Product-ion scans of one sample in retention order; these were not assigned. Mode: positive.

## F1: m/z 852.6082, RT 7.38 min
mz|Abundance
851.6061|100
852.3585|1
852.4431|1
852.6098|50

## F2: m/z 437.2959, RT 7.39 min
mz|Abundance
97.0637|5
115.0732|4
115.1117|4
117.0918|3
157.0722|4
165.1092|5
170.0276|4
189.0545|4
207.1005|5
232.1179|4
311.2179|4
313.1925|3
371.2387|9
372.2466|4
389.2472|5
427.2995|3
429.2741|3
435.2239|5
435.2639|3
437.2960|100

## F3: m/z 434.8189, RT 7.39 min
mz|Abundance
115.1159|46
124.0495|39
155.0595|43
173.1501|49
191.1136|46
195.9646|39
203.1123|54
304.0229|39
313.2001|39
369.2619|49
371.2387|54
427.2984|53
429.2880|100

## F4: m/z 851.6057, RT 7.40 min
mz|Abundance
173.1537|1
851.6063|100

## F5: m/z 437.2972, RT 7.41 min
mz|Abundance
115.0967|2
117.0921|2
147.1194|3
156.0754|2
173.1500|2
213.1119|3
214.1219|2
273.1618|3
275.1946|2
311.2174|3
312.2258|2
327.2183|2
331.2059|2
369.2646|4
370.2654|3
371.2414|3
437.2960|100

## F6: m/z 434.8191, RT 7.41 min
mz|Abundance
115.1116|64
116.1159|49
174.1551|54
219.1074|46
273.1670|51
311.2185|46
313.1990|52
329.2302|61
331.2058|51
347.1747|66
369.2590|86
371.2391|76
389.2460|85
427.2976|75
429.2819|100
430.2832|64

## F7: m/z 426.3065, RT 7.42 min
mz|Abundance
99.0434|28
115.0732|28
115.1112|48
117.0916|68
173.1533|95
195.0929|29
209.0757|29
244.1200|33
255.1532|22
273.1637|24
294.2242|31
309.2785|27
311.2232|42
313.1968|41
369.2617|100
370.2845|31
371.1834|23
371.2364|54
387.2689|49

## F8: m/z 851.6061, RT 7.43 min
mz|Abundance
173.1534|1
851.6069|100

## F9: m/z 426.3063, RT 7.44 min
mz|Abundance
115.1109|34
117.0911|56
129.0426|33
173.1334|33
173.1516|57
175.1380|23
179.0616|33
195.9673|36
215.1167|32
233.1778|36
270.9658|37
309.2765|25
311.2174|69
312.2245|29
313.1952|38
329.1882|28
331.1951|32
369.2589|100
370.2632|49
371.2375|74
388.2395|30
389.2546|22

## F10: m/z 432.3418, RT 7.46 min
mz|Abundance
87.0441|52
99.0673|49
115.1119|44
117.0966|49
118.0935|49
273.1708|49
287.0205|64
311.2193|89
311.2958|52
369.2541|56
369.2853|52
371.2401|100
411.4329|52
427.3088|54
429.2897|61

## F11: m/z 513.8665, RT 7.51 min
mz|Abundance
99.0772|46
117.0930|42
157.1204|100
177.0131|46
195.9703|52
197.1261|55
223.0754|52
234.0943|51
253.9360|40
263.9575|55
353.2113|46
389.2430|32
429.2888|31
487.3296|51

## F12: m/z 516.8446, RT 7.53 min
mz|Abundance
137.0212|11
140.9702|9
147.0205|12
157.1234|8
195.9731|13
255.1541|9
285.2823|11
354.2300|12
371.2429|15
390.2620|10
459.1735|9
495.8186|15
496.3020|9
516.8470|100

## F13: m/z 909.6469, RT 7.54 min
mz|Abundance
116.1159|3
129.0491|3
133.0893|4
163.1116|3
173.1560|4
174.1647|5
232.1980|3
288.9467|3
395.2359|3
429.1588|3
457.1296|3
553.9163|3
683.0303|3
731.3800|3
747.0927|3
878.5104|3
906.7112|5
907.3746|2
907.7057|2
909.6497|100

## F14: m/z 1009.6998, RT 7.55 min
mz|Abundance
157.1223|5
175.1395|5
273.2096|6
301.2168|4
386.9563|6
574.1006|5
624.9018|6
936.3811|5
1009.7022|100

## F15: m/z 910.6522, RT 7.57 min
mz|Abundance
173.1526|1
907.7018|1
910.6510|100

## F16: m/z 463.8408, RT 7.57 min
mz|Abundance
115.1109|54
117.0949|100
121.0996|66
173.1553|100
173.9897|49
189.0764|52
197.0674|54
231.1935|57
273.1647|75
370.2602|90
371.2390|96
387.2719|46
389.2561|63
427.3026|52
429.2885|79
447.2906|61
448.2921|67

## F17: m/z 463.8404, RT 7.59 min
mz|Abundance
117.0913|24
173.1531|57
203.1105|31
231.1960|36
273.1761|42
311.2167|51
313.2026|51
331.2116|38
369.2567|57
371.2435|100
387.2731|50
389.2498|41
427.3046|46
429.2823|64
445.3133|30
447.2937|63
448.2993|40

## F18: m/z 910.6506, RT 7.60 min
mz|Abundance
909.6487|100
910.6521|51

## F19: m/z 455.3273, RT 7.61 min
mz|Abundance
87.0775|27
115.0773|42
117.0916|44
173.1518|74
174.1560|33
175.1342|32
188.1001|28
253.1033|23
255.1577|32
273.1668|32
289.2346|24
311.2195|69
329.2258|28
331.1767|23
369.2607|91
370.2654|42
371.2356|78
387.2718|100
389.2534|32
427.3045|61
428.3079|51
429.2826|61
430.2786|39
443.2917|23
445.3094|55
446.3294|41
447.3140|30

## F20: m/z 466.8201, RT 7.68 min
mz|Abundance
153.0992|4
170.0924|4
174.9180|4
231.1902|5
269.1691|4
313.1987|6
314.2097|4
325.1524|4
329.1967|4
331.1987|7
363.2024|4
369.2675|4
369.8170|4
371.2376|7
389.2650|4
407.1579|4
429.2766|6
430.2899|4
459.3973|4
466.8189|100

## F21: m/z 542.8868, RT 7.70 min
mz|Abundance
135.1234|48
157.1211|100
177.1244|35
191.1441|34
197.0814|36
209.1940|38
215.1627|42
233.1782|59
273.1504|32
313.2000|35
322.2721|31
323.3384|32
353.2343|41
371.2449|31
389.2531|33
429.2805|63
524.3464|39
527.3610|31

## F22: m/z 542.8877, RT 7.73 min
mz|Abundance
87.0441|73
117.0918|59
157.1268|80
216.1698|100
248.9696|76
310.1686|80
371.2415|85
469.3303|51
487.3351|61
524.3550|54
524.8418|76
525.3575|98

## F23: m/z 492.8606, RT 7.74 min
mz|Abundance
133.0894|48
173.1525|63
175.1343|74
195.9704|49
231.1945|75
271.1647|52
288.9436|52
331.2066|63
338.1649|51
363.1726|52
369.2583|83
371.2415|48
387.2842|43
388.2696|38
389.2413|51
389.2713|34
427.3057|100
429.2781|78
448.3012|54
487.3278|34

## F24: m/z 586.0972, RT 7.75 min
mz|Abundance
97.0343|73
97.1049|100
125.0987|76
140.0661|78
255.1568|68
263.9576|76
269.1806|63
276.2564|80
379.2551|73
385.2274|76
429.2910|78
511.2441|76
525.3574|90
560.8655|88
566.4160|78
583.3600|56

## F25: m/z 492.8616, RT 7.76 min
mz|Abundance
117.0921|25
173.1554|56
174.1567|21
231.1963|24
233.1725|22
311.2193|22
369.2588|87
371.2390|42
388.2714|20
389.2542|28
427.3040|41
429.2879|100
430.2860|20
445.3156|37
447.2936|35
448.2951|25
485.3379|36

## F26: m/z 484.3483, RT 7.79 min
mz|Abundance
115.0753|15
115.1124|43
117.0927|80
173.1534|100
175.1348|19
231.1933|19
233.1758|29
273.1663|21
311.2166|45
312.2267|14
313.1961|16
327.2174|14
329.2331|22
331.2108|18
369.2617|65
370.2617|13
371.2392|64
387.2729|29
427.3017|44
428.2964|23
429.2811|59
445.3106|41
446.3139|22

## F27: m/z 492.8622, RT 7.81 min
mz|Abundance
115.1125|59
117.0910|43
173.1536|100
231.1934|28
255.1585|18
273.1644|17
311.2178|55
313.1990|19
331.2075|28
369.2603|48
371.2386|51
387.2719|33
389.2507|35
427.3031|27
429.2820|52
445.3138|29
447.2932|37
485.3440|36
487.3206|24

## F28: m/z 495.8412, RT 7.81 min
mz|Abundance
115.1115|1
173.1541|2
311.2202|1
369.2585|1
371.2392|1
387.2733|1
429.2841|1
445.3133|1
447.2914|1
495.8412|100

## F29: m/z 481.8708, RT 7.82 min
mz|Abundance
115.0756|31
115.1113|35
117.0904|79
173.1538|100
174.1584|15
175.1347|22
233.1728|22
255.1568|13
311.2184|48
369.2601|53
370.2694|13
371.2405|59
387.2702|38
388.2760|13
427.3007|42
429.2827|52
430.2814|25
443.2907|15
445.3142|27

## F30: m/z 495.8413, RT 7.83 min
mz|Abundance
115.1124|1
117.0905|1
173.1520|2
311.2177|2
313.1992|1
369.2602|1
371.2387|2
387.2697|1
427.3017|1
429.2853|1
487.3230|1
495.8412|100

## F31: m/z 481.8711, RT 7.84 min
mz|Abundance
115.1117|22
117.0913|100
157.1222|10
173.1532|56
175.1329|12
233.1758|17
271.1495|11
311.2159|32
313.2012|18
331.2072|10
369.2596|32
370.2628|9
371.2416|27
372.2412|10
387.2719|42
389.2409|9
427.3025|32
429.2860|19
443.2903|13
445.3105|30

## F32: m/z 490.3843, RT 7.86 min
mz|Abundance
115.1128|49
117.0908|44
173.1533|100
197.1156|33
231.1963|38
255.1413|26
255.1609|31
311.2192|35
312.2191|27
313.1971|24
314.1938|27
344.2379|24
369.2570|60
371.2409|50
387.2693|59
389.2507|24
427.3022|48
429.2838|72
445.3132|27
446.3073|26
447.2920|70
487.3224|25

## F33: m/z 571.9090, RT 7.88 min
mz|Abundance
99.0337|35
99.0793|25
100.0828|26
115.0765|79
127.0826|27
157.1222|100
157.1473|25
158.1299|26
175.1334|19
184.9780|32
196.0123|28
233.1793|24
319.9849|24
325.1639|26
371.2061|23
371.2408|29
400.7827|30
430.2782|24
447.2813|27
449.3084|25
505.3406|35
545.3621|26
553.3641|28

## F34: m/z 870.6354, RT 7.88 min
mz|Abundance
87.0423|11
87.0962|11
97.0638|11
101.0918|18
102.0709|12
115.0732|16
115.1125|35
117.0929|24
158.1174|11
173.1268|11
173.1540|100
174.1570|20
214.1486|11
227.2141|13
231.1984|23
243.1724|13
268.1350|10
272.1994|14
293.2078|11
301.2173|13
311.2210|21
313.1977|11
371.2410|20
387.2711|13
611.5093|11
791.5443|13
819.5481|12
870.6362|20

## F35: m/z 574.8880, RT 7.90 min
mz|Abundance
87.0442|5
106.9649|5
117.0902|9
157.1171|11
158.9675|6
169.0866|6
190.0308|6
213.9800|5
234.0854|6
248.9326|5
265.9352|5
319.1661|5
372.2324|8
411.2671|4
429.2874|7
459.7296|4
469.3241|5
514.9572|6
545.3593|6
553.3570|4
553.8599|5
573.3719|4
574.8884|100

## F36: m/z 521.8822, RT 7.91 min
mz|Abundance
100.0848|44
101.0914|32
173.1514|100
184.8830|33
219.0959|34
231.1900|63
272.9169|34
277.9803|37
290.1635|33
311.2170|62
335.1067|33
364.1752|36
369.2641|39
370.2543|33
371.2380|68
371.9231|38
389.2612|51
400.8143|34
427.3036|82
429.2844|61
430.2861|52
485.3522|46
505.3233|32

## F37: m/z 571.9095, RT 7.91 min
mz|Abundance
117.0901|100
118.0943|75
157.1222|50
158.9660|58
195.9663|48
207.0970|83
235.1468|71
273.2079|71
289.0486|71
295.1818|67
353.2469|54
371.2369|77
371.2667|94
372.2439|50
389.2510|50
510.3576|65
553.8652|81
570.3854|79

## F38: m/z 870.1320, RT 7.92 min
mz|Abundance
87.0460|16
115.0748|27
115.1143|25
116.0795|17
117.0919|34
117.1203|16
173.1516|100
174.1439|24
175.1305|33
185.1316|18
231.1949|46
233.1731|64
250.2002|36
289.2351|23
290.2424|27
305.1353|17
317.8828|16
366.2951|17
371.2371|17
387.2764|33
388.3029|18
429.2739|16
487.3179|22
543.3806|16
617.4238|24
735.5226|19
827.8749|19
870.1307|29

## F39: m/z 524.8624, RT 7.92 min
mz|Abundance
173.1539|3
231.2013|2
311.2164|2
314.1986|1
387.2357|2
387.2631|2
389.2540|1
429.2831|2
430.2889|2
445.3158|1
485.3472|2
486.1332|2
504.3531|2
505.3369|1
524.8618|100

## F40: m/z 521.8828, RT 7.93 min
mz|Abundance
115.1126|100
117.0906|100
173.1534|86
174.1570|28
175.1351|36
231.1975|40
233.1712|37
311.2193|35
331.2114|27
369.2594|65
370.2618|26
371.2387|76
372.2473|40
373.2489|28
427.3073|27
429.2840|71
445.3136|43
447.2906|41
485.3449|35
487.3216|28
505.3354|50

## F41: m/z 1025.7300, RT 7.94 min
mz|Abundance
115.1117|1
117.0914|1
173.1522|4
174.1561|1
231.1949|1
232.1992|1
1021.7782|2
1022.7821|2
1023.7789|1
1025.7317|100

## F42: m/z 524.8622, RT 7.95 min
mz|Abundance
115.1102|1
117.0904|2
173.1535|2
311.2177|1
369.2599|1
371.2395|1
389.2500|1
429.2816|2
445.3098|1
447.2905|1
505.3344|2
524.8621|100

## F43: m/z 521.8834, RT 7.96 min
mz|Abundance
115.1123|48
117.0909|53
173.1534|100
175.1327|26
231.1946|22
233.1741|24
255.1549|16
311.2191|44
369.2604|39
371.2396|43
387.2710|31
389.2518|23
427.3025|30
429.2815|63
445.3131|24
447.2921|19
485.3462|22
487.3261|28
503.3517|19
505.3341|31

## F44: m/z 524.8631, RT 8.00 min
mz|Abundance
115.1119|1
173.1539|1
369.2594|1
524.8625|100

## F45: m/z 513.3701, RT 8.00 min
mz|Abundance
115.0742|18
115.1113|29
117.0915|69
173.1531|100
175.1339|12
231.1961|22
232.1969|13
233.1744|21
255.1561|13
273.1666|11
311.2185|56
313.1981|28
369.2608|42
371.2408|40
387.2705|31
388.2759|15
389.2522|10
427.3020|35
429.2816|47
430.2841|21
445.3131|30
485.3470|24
487.3236|29
501.3390|11
503.3532|22

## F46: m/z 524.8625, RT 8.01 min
mz|Abundance
173.1532|2
369.2600|1
371.2391|1
429.2817|1
505.3335|1
524.8624|100

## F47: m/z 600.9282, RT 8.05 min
mz|Abundance
99.0829|13
115.0753|24
139.0989|17
157.1219|100
200.9504|14
215.1647|16
252.8845|19
271.0806|18
295.1836|29
315.1967|17
353.2315|13
371.2414|14
429.2819|21
440.2734|21
447.2830|32
488.3169|13
505.3322|25
524.8729|21
525.3727|16
582.8950|16
583.3752|17
585.4116|18

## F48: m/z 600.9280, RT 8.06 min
mz|Abundance
117.0745|16
157.1224|100
215.1619|16
295.1881|13
345.9503|18
353.2354|23
357.8708|23
365.2014|20
371.2397|35
373.2601|18
387.2669|19
390.2591|16
409.2050|18
430.2858|20
524.3574|18
528.3444|14
563.3804|18
582.3787|25

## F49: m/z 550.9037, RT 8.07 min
mz|Abundance
99.0830|60
115.1094|66
159.1367|50
173.1535|100
194.1621|50
199.0767|51
207.0419|50
231.1896|93
233.1676|69
311.2175|68
371.2141|49
372.2451|53
387.2669|65
399.2483|54
427.2998|51
429.2890|68
447.2855|63
505.3331|62
524.3483|51
532.8506|53
543.3693|50

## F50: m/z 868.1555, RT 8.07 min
mz|Abundance
115.0766|16
115.1108|40
117.0913|30
118.0947|10
159.1378|11
173.1530|100
174.1587|17
175.1333|17
176.1371|12
214.1534|14
231.1932|35
233.1736|36
243.1695|15
249.2076|9
255.1552|10
283.2573|10
289.2365|12
290.2353|14
291.2150|11
311.2172|8
369.2570|10
371.2392|14
427.2971|10
430.2703|9
445.3122|9
505.3752|9
675.4551|9
795.5585|14

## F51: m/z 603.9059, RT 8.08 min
mz|Abundance
104.0194|7
157.1294|9
158.1270|8
190.0193|9
295.8660|7
329.1613|8
353.2274|11
371.2430|7
429.2740|12
430.2788|6
470.3503|8
582.3876|7
584.3663|9
603.9064|100

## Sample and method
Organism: Homo sapiens
Mass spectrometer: maXis
Extract: methanol 100%
Material: axilla skin swab
Clinical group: transplant recipients, chronic illness
Time: clinic visit
Treatment: immunosuppressant therapy after organ transplant
Method: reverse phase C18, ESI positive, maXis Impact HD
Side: Left
Dataset: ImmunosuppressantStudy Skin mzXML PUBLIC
